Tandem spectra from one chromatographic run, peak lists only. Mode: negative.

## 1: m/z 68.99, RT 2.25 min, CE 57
Peak m/z	Int.
68.99	10000
59.05	731
50.53	681

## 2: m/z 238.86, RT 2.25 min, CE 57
Peak m/z	Int.
144.87	10000
68.99	5405
112.98	4387
238.86	4363
151.61	952
106.69	842
59.51	812
63.98	678
93.74	629

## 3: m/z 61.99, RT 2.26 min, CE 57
Peak m/z	Int.
61.99	10000

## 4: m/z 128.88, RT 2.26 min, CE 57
Peak m/z	Int.
128.88	10000
59.71	2966
61.86	2825
62.34	2747
84.00	2671
65.83	2505
127.13	2281
70.60	2212
54.79	2157
71.00	2107

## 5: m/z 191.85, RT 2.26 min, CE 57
Peak m/z	Int.
145.86	10000
163.87	9375
61.99	6152
191.85	1938
102.95	1609
53.90	1423
84.34	1339
186.54	1317
171.53	1312
163.99	1306

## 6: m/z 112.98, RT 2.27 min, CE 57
Peak m/z	Int.
68.99	10000
112.98	369

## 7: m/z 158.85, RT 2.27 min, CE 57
Peak m/z	Int.
158.85	10000
80.75	746
107.47	688
76.19	643
61.46	568

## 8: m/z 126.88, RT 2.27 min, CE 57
Peak m/z	Int.
126.88	10000
101.96	1349
81.27	1292
62.00	1193

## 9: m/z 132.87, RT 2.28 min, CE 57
Peak m/z	Int.
132.87	10000
92.59	591
124.88	521
54.23	479

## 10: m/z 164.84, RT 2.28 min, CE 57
Peak m/z	Int.
164.84	10000
78.96	188
60.17	179
50.15	178
127.72	176
62.28	166
61.95	159

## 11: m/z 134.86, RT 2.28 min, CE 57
Peak m/z	Int.
134.86	10000
79.72	524
67.22	504
56.47	455
56.70	454
75.29	398

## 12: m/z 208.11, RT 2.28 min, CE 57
Peak m/z	Int.
208.11	10000
120.07	3975
121.08	3413
61.99	2347
164.12	1476
75.03	1176
146.09	1140
109.44	814
128.47	809
121.09	807

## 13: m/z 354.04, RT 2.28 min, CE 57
Peak m/z	Int.
308.04	10000
326.05	3440
264.05	3386
55.96	3218
143.74	2893
64.72	2791
74.77	2634

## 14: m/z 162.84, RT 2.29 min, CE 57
Peak m/z	Int.
162.84	10000
162.87	183
162.80	175
162.88	102
118.99	93
153.16	81

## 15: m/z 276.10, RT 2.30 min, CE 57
Peak m/z	Int.
208.11	10000
230.10	3455
120.08	3347
60.55	3149
151.71	3057
113.37	3020
73.34	2849
257.46	2693
140.99	2404

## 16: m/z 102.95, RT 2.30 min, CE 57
Peak m/z	Int.
77.22	10000
85.69	9316
50.85	8594

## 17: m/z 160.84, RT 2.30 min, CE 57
Peak m/z	Int.
160.84	10000
160.80	175
160.87	119
57.97	84

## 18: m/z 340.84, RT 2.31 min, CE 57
Peak m/z	Int.
224.86	10000
312.84	8154
150.91	6699
268.85	4680
166.91	4324
168.93	2969
52.96	1837
184.92	1825
207.91	1685
104.93	1681

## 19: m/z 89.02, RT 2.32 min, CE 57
Peak m/z	Int.
89.02	10000

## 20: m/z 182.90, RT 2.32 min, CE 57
Peak m/z	Int.
94.92	10000
138.91	4429
109.25	1139
72.36	990

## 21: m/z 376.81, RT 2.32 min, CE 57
Peak m/z	Int.
252.78	10000
103.96	8833
213.24	8022
58.71	7710
57.76	7241
63.42	6895
67.20	6729
53.92	6494

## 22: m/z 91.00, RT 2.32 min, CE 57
Peak m/z	Int.
82.87	10000
79.17	8822

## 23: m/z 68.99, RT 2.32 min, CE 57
Peak m/z	Int.
68.99	10000
68.43	572

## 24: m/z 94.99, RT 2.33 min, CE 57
Peak m/z	Int.
94.98	10000
94.99	8979
76.97	7261
51.09	5410
74.82	5010

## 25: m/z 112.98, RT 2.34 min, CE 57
Peak m/z	Int.
68.99	10000
112.98	432

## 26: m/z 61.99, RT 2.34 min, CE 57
Peak m/z	Int.
61.99	10000
61.84	105

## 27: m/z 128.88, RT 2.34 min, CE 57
Peak m/z	Int.
128.88	10000
110.28	2866
83.48	2484
59.14	2455
105.82	2324

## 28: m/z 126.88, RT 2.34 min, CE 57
Peak m/z	Int.
126.88	10000
70.13	1602
94.59	1500
59.78	1428
86.72	1379

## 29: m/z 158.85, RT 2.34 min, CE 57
Peak m/z	Int.
158.85	10000
144.90	1895
67.78	1809
111.51	1792
98.77	1617

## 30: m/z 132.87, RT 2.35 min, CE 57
Peak m/z	Int.
132.87	10000
96.29	456
88.79	441
57.90	433
68.73	391
120.61	390
61.15	383
85.66	380

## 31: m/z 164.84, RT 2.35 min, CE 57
Peak m/z	Int.
164.84	10000
68.85	267
118.00	254
57.46	230
64.15	216
90.48	208
70.80	205
56.74	202
54.30	199

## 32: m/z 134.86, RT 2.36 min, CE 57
Peak m/z	Int.
134.86	10000
114.09	433
104.93	396
62.19	371
76.66	361
96.92	361
76.11	348
61.34	346

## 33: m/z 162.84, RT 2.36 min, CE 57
Peak m/z	Int.
162.84	10000
162.80	149
162.87	103
162.88	101

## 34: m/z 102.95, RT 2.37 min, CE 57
Peak m/z	Int.
87.92	10000
82.26	5723
57.03	5522
81.66	5278
65.92	5244
50.14	5210
98.13	5034
61.28	4827
82.79	4775

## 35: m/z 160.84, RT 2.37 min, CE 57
Peak m/z	Int.
160.84	10000
160.88	151
124.13	147
84.00	129
51.50	122
51.97	109
54.92	99

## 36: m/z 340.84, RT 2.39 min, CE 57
Peak m/z	Int.
224.86	10000
150.91	6724
268.85	5659
312.84	4309
166.91	3291
168.93	2157
76.97	1208
296.84	1171
184.92	1115
340.83	707

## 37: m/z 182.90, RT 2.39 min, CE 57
Peak m/z	Int.
94.92	10000
138.91	6274
151.70	1298
146.76	1241
155.83	1169
174.14	1159
61.57	1125
110.52	1096
100.78	1015
57.08	979

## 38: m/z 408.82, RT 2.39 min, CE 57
Peak m/z	Int.
176.88	10000
184.15	9243
138.57	8140
366.50	7100
62.29	6157

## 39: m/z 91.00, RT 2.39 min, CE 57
Peak m/z	Int.
52.63	10000
59.50	9595

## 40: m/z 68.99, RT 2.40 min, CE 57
Peak m/z	Int.
68.99	10000
53.18	384
53.27	347

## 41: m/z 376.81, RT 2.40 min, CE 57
Peak m/z	Int.
71.39	10000
252.85	9819
79.41	8989
302.81	8955
156.06	8945
50.32	8843
275.20	8755
80.33	8535
85.21	7793
62.50	7236

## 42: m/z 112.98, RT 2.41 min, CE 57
Peak m/z	Int.
68.99	10000
112.98	382

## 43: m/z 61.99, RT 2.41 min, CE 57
Peak m/z	Int.
61.99	10000

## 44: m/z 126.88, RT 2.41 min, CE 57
Peak m/z	Int.
126.88	10000
58.89	2883

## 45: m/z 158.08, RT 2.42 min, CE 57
Peak m/z	Int.
158.08	10000
80.81	5635
51.84	4849
65.86	4849

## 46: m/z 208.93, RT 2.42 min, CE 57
Peak m/z	Int.
110.22	10000
109.10	8735
78.31	8638
92.72	8530
58.46	7583
83.32	7490

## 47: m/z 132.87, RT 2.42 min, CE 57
Peak m/z	Int.
132.87	10000
86.07	488
71.16	444
76.16	432

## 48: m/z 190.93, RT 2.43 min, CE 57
Peak m/z	Int.
102.95	10000
146.94	3708
87.92	2134
123.95	664
103.92	500
58.96	380

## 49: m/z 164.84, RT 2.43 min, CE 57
Peak m/z	Int.
164.84	10000
104.94	1024
102.95	814
114.86	718
73.83	715
64.99	704
70.93	634

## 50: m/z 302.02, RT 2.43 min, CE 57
Peak m/z	Int.
274.03	10000
212.03	7158
256.02	2749
103.92	2583
87.92	1990
170.25	1256
125.83	1252
283.75	1221
83.32	1105
57.53	1064

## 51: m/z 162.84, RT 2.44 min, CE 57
Peak m/z	Int.
162.84	10000
131.71	320
57.75	282
91.53	252

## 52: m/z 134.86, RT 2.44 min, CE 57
Peak m/z	Int.
134.86	10000
98.57	396
71.44	390
118.46	377
70.86	367
134.89	356
79.83	354
90.04	351

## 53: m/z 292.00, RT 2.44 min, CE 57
Peak m/z	Int.
245.99	10000
264.00	9302
263.89	2432
183.96	2046
104.93	1863
61.09	1775
107.06	1740
96.12	1731

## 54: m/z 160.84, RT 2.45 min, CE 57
Peak m/z	Int.
160.84	10000
68.77	440
99.47	433
132.28	424
155.39	412
118.46	399
88.15	368
83.17	341

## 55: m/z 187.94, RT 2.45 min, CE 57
Peak m/z	Int.
99.92	10000
115.92	5146
141.87	3591
159.88	3379
116.93	2305
61.99	1571
175.94	986
187.86	759
144.92	706
160.67	430

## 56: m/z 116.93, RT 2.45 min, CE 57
Peak m/z	Int.
116.93	10000
99.92	7207
73.03	694
116.90	185
95.34	153

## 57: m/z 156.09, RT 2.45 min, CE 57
Peak m/z	Int.
156.07	10000
118.46	4597
134.78	4287
109.69	4150
93.96	3777
81.70	3774
105.07	3616
136.00	3542

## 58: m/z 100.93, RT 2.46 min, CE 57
Peak m/z	Int.
100.93	10000
100.97	6390
85.17	5572
52.32	5470

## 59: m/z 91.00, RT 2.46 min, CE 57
Peak m/z	Int.
65.42	10000
85.62	8589
76.31	8472
57.73	8457
75.39	8423
84.01	8413
62.28	8291
72.13	8008
76.71	8008
71.11	7866

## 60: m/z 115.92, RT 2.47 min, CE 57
Peak m/z	Int.
115.92	10000
99.92	8110
66.94	458
79.81	414
88.31	408
60.36	393

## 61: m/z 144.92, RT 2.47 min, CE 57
Peak m/z	Int.
115.92	10000
118.62	1549
126.45	1533
105.53	1398
68.27	1262
64.76	1236
105.22	1211
82.43	1182

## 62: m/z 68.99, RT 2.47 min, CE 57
Peak m/z	Int.
68.99	10000
55.73	519
52.95	475

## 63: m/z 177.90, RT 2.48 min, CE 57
Peak m/z	Int.
177.90	10000
99.92	2421
92.78	178
85.39	178

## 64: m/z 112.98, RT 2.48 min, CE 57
Peak m/z	Int.
68.99	10000
112.98	334

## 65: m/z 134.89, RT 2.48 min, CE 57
Peak m/z	Int.
134.89	10000
99.93	1777
134.86	1451
80.43	361
134.92	347
83.77	332
113.75	315
95.92	283

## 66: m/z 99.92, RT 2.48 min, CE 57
Peak m/z	Int.
99.92	10000
75.00	562
89.28	497

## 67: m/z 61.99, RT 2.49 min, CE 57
Peak m/z	Int.
61.99	10000
61.12	117

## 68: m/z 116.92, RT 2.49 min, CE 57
Peak m/z	Int.
116.93	10000
99.92	7026
100.93	161
73.03	142

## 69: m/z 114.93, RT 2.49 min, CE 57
Peak m/z	Int.
114.93	10000
97.93	6924
94.63	513

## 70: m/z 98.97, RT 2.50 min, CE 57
Peak m/z	Int.
78.96	10000
98.97	7261
96.98	3823
75.39	761
91.64	712
67.94	693
75.73	668

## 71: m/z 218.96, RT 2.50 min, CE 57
Peak m/z	Int.
154.95	10000
172.96	7334
99.93	3176
100.43	2292
154.73	2230
57.83	1833
58.40	1703

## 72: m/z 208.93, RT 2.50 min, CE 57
Peak m/z	Int.
96.68	10000
51.01	8999
72.18	8999
108.95	8828
118.67	8628
71.61	8398

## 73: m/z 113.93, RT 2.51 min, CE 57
Peak m/z	Int.
113.93	10000
97.93	5200
68.99	3323
70.00	3267
96.57	2742
106.97	2639
63.94	2588
64.15	2566
84.19	2500
86.89	2377

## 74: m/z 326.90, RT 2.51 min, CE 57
Peak m/z	Int.
102.95	10000
146.94	8486
159.19	7314
190.93	7192
293.06	7129
74.25	7075
139.09	7075
87.86	6733
117.49	6235
97.83	6079

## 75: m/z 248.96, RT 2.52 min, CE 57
Peak m/z	Int.
112.98	10000
68.99	1730
118.47	1633
126.91	1135
95.27	1110
84.53	1058
72.08	1041
85.51	964

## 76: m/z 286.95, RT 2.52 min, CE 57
Peak m/z	Int.
112.98	10000
68.99	9990
232.92	7549
111.55	5249
274.08	4319
65.81	4216
50.38	4041

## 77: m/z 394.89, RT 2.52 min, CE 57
Peak m/z	Int.
102.95	10000
190.93	9639
58.32	7295
130.64	7266
73.78	6968
67.43	6743
64.39	6294
99.38	6172

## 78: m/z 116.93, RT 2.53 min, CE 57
Peak m/z	Int.
116.93	10000
99.92	7603
100.93	423
116.95	214
116.91	191

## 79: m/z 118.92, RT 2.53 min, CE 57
Peak m/z	Int.
118.92	10000
99.92	1259
101.92	1207
119.03	284
118.90	230
101.53	223

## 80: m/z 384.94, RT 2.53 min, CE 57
Peak m/z	Int.
112.99	10000
333.12	2734
239.36	2489
61.87	2451
102.68	2380
62.89	2368
60.10	2319
133.36	2296
131.13	2076

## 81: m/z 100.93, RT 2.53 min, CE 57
Peak m/z	Int.
99.92	10000
100.93	1897
99.90	90
100.97	84

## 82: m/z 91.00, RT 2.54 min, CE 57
Peak m/z	Int.
75.82	10000
62.92	8965
83.37	8818

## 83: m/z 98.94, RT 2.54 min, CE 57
Peak m/z	Int.
78.96	10000
98.97	5432
96.98	3392
98.94	2050
96.29	1769
52.71	1728
86.35	1642

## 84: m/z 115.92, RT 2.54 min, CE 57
Peak m/z	Int.
115.92	10000
99.92	9150
115.90	220
99.95	211

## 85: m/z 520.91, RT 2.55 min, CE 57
Peak m/z	Int.
240.52	10000
258.68	9160
513.04	8750
93.60	8394
118.33	8306
98.34	8115
55.24	8101
347.95	7832
98.22	7305

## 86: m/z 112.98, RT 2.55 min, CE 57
Peak m/z	Int.
68.99	10000
112.98	440
101.56	345
66.96	329
51.73	328
62.85	316

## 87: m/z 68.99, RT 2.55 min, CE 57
Peak m/z	Int.
68.99	10000
55.82	1266
64.52	1235
59.24	1196
62.16	1099

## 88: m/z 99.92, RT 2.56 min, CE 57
Peak m/z	Int.
99.92	10000
82.43	461
70.47	448
83.50	428
84.15	404
55.92	402
52.65	402
54.41	397
64.75	390

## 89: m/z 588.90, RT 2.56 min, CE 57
Peak m/z	Int.
302.55	10000
141.17	7368
77.01	6553
109.41	6514
558.00	6396
283.96	6343
106.75	5771
90.57	5703
110.16	5625

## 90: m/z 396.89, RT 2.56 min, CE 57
Peak m/z	Int.
192.93	10000
52.24	6826
307.47	6523

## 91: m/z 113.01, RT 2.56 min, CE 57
Peak m/z	Int.
68.99	10000
112.98	293
104.95	218
68.55	212

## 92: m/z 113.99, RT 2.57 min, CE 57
Peak m/z	Int.
113.93	10000
97.93	9263
62.92	1775
75.69	1749
70.00	1649
68.33	1588
50.95	1547

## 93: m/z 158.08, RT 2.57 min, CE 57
Peak m/z	Int.
158.08	10000
151.69	6060
146.40	5205
56.84	4631

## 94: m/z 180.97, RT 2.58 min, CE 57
Peak m/z	Int.
112.98	10000
68.99	5825
86.99	3340
164.19	941
78.12	901
146.39	790
104.94	787
123.36	759
56.67	718
50.17	693

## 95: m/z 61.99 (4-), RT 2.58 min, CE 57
Peak m/z	Int.
61.99	10000
128.89	597
133.42	567
235.58	500
247.27	494

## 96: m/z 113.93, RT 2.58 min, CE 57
Peak m/z	Int.
113.93	10000
97.93	6792
96.57	1792
57.82	1687

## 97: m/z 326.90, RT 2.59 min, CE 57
Peak m/z	Int.
190.93	10000
90.84	6172
118.47	5908
146.94	5513
133.35	5435
297.25	5366
221.41	5146
156.14	4978
93.69	4956
96.13	4946

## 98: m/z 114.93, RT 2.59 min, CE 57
Peak m/z	Int.
114.93	10000
97.93	5864
65.52	852
68.54	787
57.25	762
103.17	721

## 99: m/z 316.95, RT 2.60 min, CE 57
Peak m/z	Int.
112.98	10000
99.92	5688
228.87	5239
77.60	5054
77.60	4656
215.86	4111
129.77	4011
53.78	3840

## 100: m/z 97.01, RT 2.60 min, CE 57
Peak m/z	Int.
78.96	10000
96.96	2062
96.97	1237
53.48	1068

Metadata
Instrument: Thermo Q Exactive HF hybrid Orbitrap
Run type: blank
Title: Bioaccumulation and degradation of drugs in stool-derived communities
